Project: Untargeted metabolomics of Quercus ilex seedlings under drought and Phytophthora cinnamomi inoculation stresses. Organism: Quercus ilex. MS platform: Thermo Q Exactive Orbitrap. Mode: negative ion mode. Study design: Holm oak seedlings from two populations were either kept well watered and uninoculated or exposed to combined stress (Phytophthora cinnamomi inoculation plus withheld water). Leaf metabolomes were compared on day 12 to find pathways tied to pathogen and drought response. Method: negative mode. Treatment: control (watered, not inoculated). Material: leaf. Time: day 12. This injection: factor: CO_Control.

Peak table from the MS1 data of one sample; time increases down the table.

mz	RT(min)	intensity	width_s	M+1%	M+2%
115.0398	5.45	2.1e6	3	-	-
261.1341	5.45	1.5e6	6	-	-
129.0556	5.45	9.7e5	3	-	-
505.1926	5.45	2.4e6	3	27	-
257.0455	5.45	1.7e6	3	18	-
453.1013	5.45	1.6e6	3	20	-
377.1239	5.45	1.5e6	5	23	-
483.0909	5.45	1.0e6	3	21	-
433.1137	5.46	9.6e6	3	25	-
539.2133	5.46	1.1e6	3	26	-
501.1015	5.46	8.5e5	3	27	-
415.1243	5.46	8.5e5	5	-	-
373.0537	5.46	5.7e6	3	19	-
621.1431	5.46	3.2e6	3	37	7
467.1670	5.46	1.5e6	3	28	-
675.2081	5.46	1.1e6	3	40	-
493.1926	5.46	1.0e6	4	-	-
305.1141	5.47	1.8e6	3	21	-
421.1138	5.47	3.7e6	3	21	-
527.1378	5.47	1.2e6	3	29	-
547.1565	5.47	8.3e5	3	25	-
535.1064	5.48	5.1e6	3	21	4
649.1900	5.48	3.3e6	3	28	14
665.2063	5.48	2.5e6	2	34	8
619.2005	5.48	2.5e6	3	33	9
450.1976	5.48	1.5e6	2	19	-
467.1191	5.48	1.1e6	3	19	-
587.1899	5.48	1.0e6	3	30	-
485.1788	5.48	5.9e6	3	20	6
423.1787	5.48	3.9e6	3	20	29
203.1288	5.48	3.0e6	3	13	-
387.2015	5.48	2.2e6	3	25	-
417.0437	5.48	1.4e6	3	18	-
519.1531	5.48	1.3e6	3	31	-
505.1387	5.48	1.1e6	3	28	-
483.1619	5.49	2.1e6	3	25	-
645.2397	5.49	1.6e6	3	27	-
549.1725	5.49	3.8e6	3	28	20
507.1688	5.49	3.5e6	3	21	-
491.1536	5.49	1.9e6	3	22	-
479.1553	5.50	1.4e6	3	28	-
521.2024	5.50	1.3e6	3	28	-
637.0806	5.50	3.0e6	3	32	9
587.1402	5.50	2.8e6	3	28	8
567.2082	5.50	2.1e6	3	34	8
505.1566	5.50	1.3e6	3	17	-
683.0863	5.50	8.9e5	6	36	-
633.2162	5.51	4.0e6	3	35	7
663.2057	5.51	3.0e6	3	29	-
713.0755	5.51	2.9e6	3	30	8
679.2213	5.51	2.4e6	3	32	-
613.0830	5.51	2.3e6	3	36	-
399.1293	5.51	1.9e6	3	20	-
601.2059	5.51	8.5e5	3	34	39
415.0879	5.51	2.3e6	3	20	-
651.0753	5.51	1.4e6	3	33	36
625.1405	5.51	9.1e5	3	29	-
441.1397	5.51	7.9e5	3	30	-
509.2233	5.52	2.3e6	3	25	-
581.1872	5.52	2.2e6	3	29	-
345.1340	5.52	1.3e6	3	21	-
451.0880	5.52	1.1e6	3	27	-
451.1034	5.53	5.8e6	3	28	5
603.2290	5.53	1.3e6	3	28	24
443.1533	5.53	4.7e6	3	18	-
535.1817	5.53	2.8e6	3	27	-
393.1765	5.53	2.4e6	3	22	-
489.1248	5.53	1.5e6	3	21	-
435.2242	5.54	1.4e6	3	20	-
427.1372	5.54	9.0e5	3	16	-
200.1291	5.54	8.5e5	3	-	-
485.1883	5.55	2.1e6	3	23	-
195.0661	5.55	1.5e6	3	11	-
113.9887	5.56	6.7e6	3	-	-
463.1822	5.56	3.2e6	3	22	-
451.1244	5.56	2.9e6	4	22	-
273.0769	5.56	9.2e6	3	16	-
387.0695	5.56	7.0e6	3	19	3
137.0243	5.56	6.6e6	3	8	-
523.2027	5.56	3.1e6	6	26	-
319.0820	5.56	2.8e6	3	18	-
317.1238	5.56	1.3e6	3	16	15
341.0639	5.56	1.1e6	3	22	-
371.0534	5.56	1.1e6	3	-	-
359.1245	5.56	1.1e6	3	22	-
555.0751	5.57	3.0e6	2	27	-
495.1872	5.57	2.6e6	3	28	-
567.2080	5.57	2.2e6	3	31	-
481.1349	5.57	2.0e6	4	25	-
441.0825	5.57	9.0e6	3	25	5
449.0724	5.57	6.6e6	2	21	3
723.1714	5.57	1.6e6	3	47	14
487.1456	5.57	1.4e6	3	25	-
591.1903	5.57	8.0e5	3	-	-
487.1819	5.58	5.4e6	3	24	4
521.1655	5.58	4.1e6	3	29	4
78.9590	5.58	2.5e6	10	-	-
660.2084	5.58	2.5e6	3	39	12
477.1033	5.58	2.0e6	3	20	-
509.1657	5.58	1.6e6	3	25	-
555.1691	5.58	1.6e6	2	31	10
359.1346	5.58	2.4e6	3	22	-
249.0225	5.58	1.6e6	3	13	-
379.1970	5.59	4.2e6	3	20	3
481.0986	5.59	1.7e6	3	23	-
867.0895	5.60	8.2e6	3	40	13
559.2181	5.60	2.3e6	6	35	9
627.2289	5.60	9.7e5	3	27	-
843.2869	5.60	1.7e6	3	57	17
431.0251	5.60	1.3e6	3	19	33
541.2077	5.60	1.2e6	3	34	-
449.0362	5.60	1.2e6	3	-	-
537.2182	5.61	8.9e6	3	28	6
501.0287	5.61	3.0e6	4	-	-
605.2058	5.61	1.1e6	3	-	-
403.1605	5.61	8.3e5	4	21	-
113.9887	5.61	6.9e6	2	-	-
173.0817	5.61	2.1e6	3	10	-
377.1612	5.61	1.1e6	2	22	-
451.1030	5.61	8.9e5	3	-	-
497.3344	5.62	7.5e6	3	28	5
597.1610	5.62	2.1e6	3	35	9
537.1976	5.62	1.2e6	3	28	-
417.1401	5.62	8.9e5	3	21	-
443.1322	5.62	3.6e6	3	22	-
431.1919	5.62	2.6e6	3	26	-
427.1606	5.62	1.5e6	4	19	-
487.3055	5.62	1.3e6	3	28	33
183.1023	5.62	9.3e5	4	-	-
583.2801	5.62	7.9e5	3	38	-
617.1330	5.63	3.0e6	3	26	-
515.1753	5.63	2.4e6	3	24	-
285.0403	5.63	8.2e5	3	27	-
381.1318	5.64	2.8e6	3	18	25
130.9440	5.64	2.5e6	1	-	-
555.2077	5.64	1.0e6	3	26	-
175.0974	5.64	1.0e6	3	-	-
377.1814	5.65	7.6e6	3	18	3
463.0873	5.65	3.6e6	3	26	-
445.1690	5.65	2.7e6	2	20	-
417.0437	5.65	9.7e5	3	17	-
359.1345	5.66	4.1e6	3	17	-
611.2339	5.66	2.1e6	3	38	9
517.1920	5.66	8.4e5	3	32	-
581.2236	5.66	4.0e6	5	31	8
565.2285	5.66	2.6e6	3	34	9
477.1976	5.66	1.3e6	3	25	-
665.1699	5.66	1.2e6	2	-	-
563.1952	5.67	1.0e6	4	-	-
485.1883	5.67	1.9e6	3	-	-
619.2005	5.67	1.3e6	3	28	9
539.1743	5.67	1.2e6	3	27	-
603.1848	5.67	8.2e5	3	30	-
551.2127	5.68	9.2e6	3	32	-
495.2083	5.68	6.3e6	4	22	5
505.2077	5.68	3.0e6	3	29	-
471.1869	5.68	2.1e6	3	24	-
435.1293	5.68	1.4e6	3	22	-
130.9440	5.68	3.0e6	3	-	-
491.1536	5.68	2.2e6	3	21	-
535.1829	5.68	9.4e5	4	31	-
507.1689	5.69	4.5e6	3	20	-
393.1765	5.69	2.7e6	3	17	-
307.1396	5.69	1.9e6	5	16	-
541.2074	5.69	1.3e6	3	49	-
607.2603	5.69	1.1e6	3	32	-
567.1716	5.69	1.1e6	3	36	-
477.1400	5.69	9.1e5	3	32	-
377.1604	5.69	3.9e6	3	20	-
441.1988	5.69	1.7e6	3	23	-
259.1104	5.69	1.7e6	3	19	31
179.1076	5.69	1.6e6	3	13	-
368.0560	5.69	1.3e6	3	16	-
429.1529	5.69	1.1e6	3	24	33
577.1901	5.70	1.3e6	3	-	-
337.1266	5.70	1.1e6	3	15	-
619.1424	5.70	8.5e5	3	25	-
523.1826	5.71	2.8e6	3	26	-
593.2060	5.71	2.5e6	3	-	-
463.1244	5.71	1.6e6	3	22	-
603.2060	5.71	1.3e6	3	32	-
479.2132	5.71	1.2e6	5	25	-
423.1660	5.71	4.0e6	3	23	-
539.2343	5.71	2.1e6	5	27	-
635.1589	5.71	1.7e6	3	-	-
649.2115	5.71	8.9e5	3	26	-
637.1753	5.72	1.2e6	3	36	-
619.1628	5.72	1.0e6	3	37	95
451.1033	5.73	7.4e6	3	27	4
879.2141	5.73	1.4e6	4	56	-
649.1536	5.73	8.9e5	3	27	-
435.2233	5.74	6.2e6	3	24	4
375.1657	5.74	4.4e6	3	20	-
489.1609	5.74	2.8e6	4	27	-
475.1820	5.74	2.4e6	3	21	-
665.1691	5.74	2.0e6	3	30	12
565.0961	5.74	1.7e6	3	26	-
154.9735	5.74	1.0e6	9	-	-
567.2080	5.74	6.6e6	3	29	6
503.2111	5.74	2.2e6	3	30	-
383.1348	5.74	2.0e6	3	19	-
521.2015	5.74	1.5e6	3	31	-
443.1544	5.74	1.4e6	3	21	-
601.2288	5.74	1.1e6	5	-	-
635.1954	5.74	8.9e5	2	30	-
515.1754	5.74	8.2e5	5	27	-
613.2134	5.75	1.6e6	3	26	-
399.1294	5.75	1.0e6	3	25	-
597.2185	5.75	2.7e6	3	31	-
467.1171	5.75	1.8e6	3	22	-
447.0925	5.75	1.6e6	3	25	-
555.2231	5.76	4.9e6	4	36	-
359.1345	5.76	2.7e6	3	18	-
449.2027	5.76	1.5e6	4	21	-
501.1612	5.76	1.4e6	3	26	-
166.9936	5.76	1.3e6	9	-	-
519.1869	5.76	1.0e6	3	26	-
427.1606	5.76	1.0e6	4	25	-
561.0859	5.76	8.2e5	3	23	-
477.0672	5.76	8.2e5	3	25	-
441.1764	5.76	7.5e6	3	21	4
619.2005	5.76	6.9e6	3	32	8
603.1847	5.76	2.7e6	3	36	-
112.9814	5.76	2.1e6	7	-	-
541.1842	5.76	1.4e6	3	31	26
573.1969	5.76	1.1e6	3	36	25
635.1589	5.77	6.6e6	2	28	11
431.0592	5.77	5.4e6	3	19	3
317.0663	5.77	3.7e6	3	20	-
361.0926	5.77	2.2e6	3	17	-
597.1609	5.77	1.3e6	3	34	-
433.1692	5.77	1.3e6	3	19	-
461.1647	5.77	1.1e6	4	20	64
393.1555	5.78	3.8e6	3	22	-
589.1537	5.78	2.4e6	3	28	-
619.1436	5.78	1.7e6	3	27	-
403.1607	5.78	9.6e5	3	23	-
433.1137	5.78	8.8e5	4	28	-
465.1975	5.78	7.9e5	3	25	-
573.2337	5.79	3.9e6	4	34	8
619.2389	5.79	1.5e6	6	38	-
473.1661	5.79	1.0e6	4	26	-
593.2082	5.79	8.9e5	3	26	-
393.1763	5.79	2.5e6	5	20	-
515.0438	5.80	1.5e6	3	29	-
401.0487	5.80	3.3e6	2	21	-
895.1208	5.80	1.3e6	2	44	21
491.1559	5.80	7.9e5	3	29	-
499.2031	5.81	1.2e6	3	24	-
597.1821	5.81	9.0e5	3	31	-
435.0930	5.81	4.1e6	3	21	-
599.1038	5.81	3.6e6	3	33	7
441.1976	5.81	2.3e6	3	20	-
565.1922	5.81	2.1e6	3	27	-
569.1873	5.81	8.8e5	4	-	-
575.1190	5.81	8.2e5	3	33	-
345.0976	5.82	1.6e6	3	27	-
379.1972	5.82	9.5e5	3	-	-
517.1920	5.82	5.7e6	3	23	-
226.9783	5.82	3.4e6	99	7	-
793.2345	5.82	1.4e6	3	41	15
477.1974	5.82	1.3e6	5	-	-
911.1523	5.82	1.3e6	2	43	17
651.2484	5.82	1.3e6	3	28	-
437.1662	5.82	9.3e5	3	22	-
629.1144	5.82	9.2e5	3	41	-
375.1657	5.83	8.2e6	3	18	3
561.0648	5.83	3.3e6	3	-	-
927.1836	5.83	1.4e6	2	40	-
370.0716	5.83	1.3e6	3	20	-
596.2637	5.83	1.3e6	3	21	-
569.2231	5.83	1.2e6	3	33	-
631.2397	5.83	9.2e5	3	39	-
581.0234	5.83	8.2e5	3	-	-
483.1870	5.83	8.1e5	4	-	-
261.1261	5.84	2.3e6	3	15	29
339.1420	5.84	2.2e6	3	17	-
455.1769	5.84	1.2e6	3	23	-
531.0751	5.84	4.8e6	3	23	-
765.0941	5.85	4.3e6	3	41	12
577.0808	5.85	4.1e6	4	24	7
461.0724	5.85	3.5e6	3	23	-
298.9830	5.85	6.0e6	3	11	8
481.1138	5.85	5.1e6	3	31	6
316.9935	5.85	2.4e6	3	17	-
331.0093	5.85	2.4e6	3	14	-
368.9860	5.85	1.5e6	3	18	-
603.0049	5.85	1.4e6	3	38	-
623.2189	5.85	1.3e6	3	28	-
460.1538	5.85	1.2e6	3	-	-
349.0198	5.85	1.2e6	3	16	-
595.2032	5.85	9.8e5	3	31	-
344.9883	5.85	7.9e5	3	-	-
589.1699	5.86	1.1e6	2	29	-
491.1912	5.86	2.0e6	3	28	-
521.2023	5.86	1.2e6	4	35	-
465.1048	5.87	1.6e6	3	23	-
503.0962	5.87	1.4e6	3	30	-
605.1849	5.87	1.3e6	3	37	-
501.1613	5.87	3.8e6	3	26	-
431.1920	5.87	3.0e6	7	26	-
629.2197	5.87	1.3e6	3	34	-
113.9887	5.88	7.2e6	3	-	-
549.1012	5.88	6.9e6	3	28	6
433.1137	5.88	4.8e6	3	23	-
521.1660	5.88	4.2e6	3	27	-
567.1716	5.88	1.8e6	3	31	-
479.1194	5.88	1.6e6	3	27	-
533.0848	5.88	1.1e6	4	30	-
471.0849	5.88	9.2e5	3	27	38
547.1067	5.89	2.4e6	3	25	-
635.1587	5.89	1.7e6	3	31	-
317.0663	5.89	9.5e5	3	17	-
595.2604	5.89	4.4e6	3	-	-
435.1295	5.89	3.5e6	3	23	-
361.1502	5.89	3.4e6	3	18	-
561.0857	5.89	1.7e6	3	24	-
451.1642	5.89	1.4e6	7	25	-
491.0830	5.89	1.3e6	3	33	-
589.2290	5.90	3.0e6	4	31	-
599.1039	5.90	2.3e6	3	35	-
513.1609	5.90	2.2e6	3	26	-
621.2373	5.90	2.1e6	3	28	-
651.2267	5.90	1.0e6	3	37	-
607.0915	5.90	9.8e5	3	26	-
567.2081	5.90	1.6e6	3	31	-
523.2391	5.90	1.3e6	4	31	-
601.2291	5.91	1.6e6	5	35	-
439.0670	5.91	1.6e6	3	31	-
417.1401	5.91	9.3e5	3	15	-
579.2079	5.91	9.6e6	3	32	7
391.1608	5.91	4.7e6	3	20	-
625.2134	5.91	3.2e6	3	36	-
519.1867	5.91	1.4e6	5	36	-
397.1501	5.92	2.4e6	3	23	-
489.1616	5.92	2.0e6	3	24	-
693.2009	5.92	1.1e6	3	36	-
517.1559	5.93	1.7e6	3	30	-
631.2396	5.93	1.3e6	3	35	-
499.1797	5.93	1.2e6	6	26	-
136.9912	5.93	1.2e6	3	-	-
511.1431	5.93	1.2e6	3	21	-
437.0543	5.93	8.3e5	3	26	-
447.1870	5.93	1.3e6	3	18	-
315.0872	5.93	9.7e5	10	-	-
455.1770	5.94	8.1e6	3	22	4
459.1485	5.94	5.0e6	5	-	-
569.2236	5.94	5.0e6	3	30	-
593.2085	5.94	3.7e6	3	26	-
523.1639	5.94	3.4e6	3	22	10
461.1066	5.94	2.6e6	7	22	-
637.2112	5.94	1.9e6	3	28	-
511.1240	5.94	1.3e6	4	33	-
661.1958	5.94	1.1e6	3	30	-
511.2401	5.94	1.1e6	4	31	-
523.2179	5.94	1.0e6	3	31	-
515.1745	5.94	9.1e5	3	-	-
549.1974	5.94	8.6e5	3	37	-
405.1764	5.94	6.4e6	3	20	3
413.1429	5.94	3.8e6	3	19	-
443.1323	5.94	2.8e6	3	18	-
130.9440	5.95	3.8e6	7	-	-
669.1949	5.95	9.8e5	4	36	13
465.1158	5.95	8.5e5	3	-	-
489.1481	5.95	8.1e5	3	-	-
355.1484	5.95	6.3e6	3	16	3
241.1557	5.95	5.0e6	3	13	-
461.2392	5.95	3.3e6	3	24	-
529.2262	5.95	1.3e6	3	25	-
639.2054	5.95	1.1e6	4	43	-
695.5071	5.96	9.7e5	3	40	-
173.0817	5.96	7.2e6	3	10	-
577.2110	5.96	3.9e6	4	25	-
130.9440	5.96	3.6e6	2	-	-
113.0607	5.96	1.1e6	2	-	-
463.2182	5.96	1.0e6	3	26	-
497.1285	5.96	9.3e5	3	-	-
561.1954	5.96	9.2e5	4	30	-
503.2113	5.96	9.1e5	3	-	-
561.1221	5.96	8.8e5	5	-	-
613.2133	5.96	8.0e5	3	43	-
131.0712	5.97	8.3e6	3	6	-
611.2552	5.97	3.2e6	3	31	6
435.2235	5.97	3.0e6	3	26	-
595.2023	5.97	2.8e6	4	30	-
607.2234	5.97	1.0e6	3	38	-
481.1137	5.97	9.3e5	3	34	-
629.1143	5.97	6.5e6	3	35	10
461.1639	5.97	3.7e6	3	18	-
447.1295	5.97	1.8e6	3	26	-
567.2654	5.98	8.5e6	4	29	6
393.1765	5.98	8.2e6	3	18	3
743.1074	5.98	2.1e6	3	35	11
539.2340	5.98	1.2e6	7	30	-
373.1289	5.98	1.0e6	3	25	-
113.9887	5.98	7.2e6	5	-	-
467.1189	5.98	9.8e5	3	24	-
633.2555	5.98	8.6e5	4	37	100
112.9816	5.99	2.3e6	8	-	-
353.1238	5.99	2.2e6	3	22	-
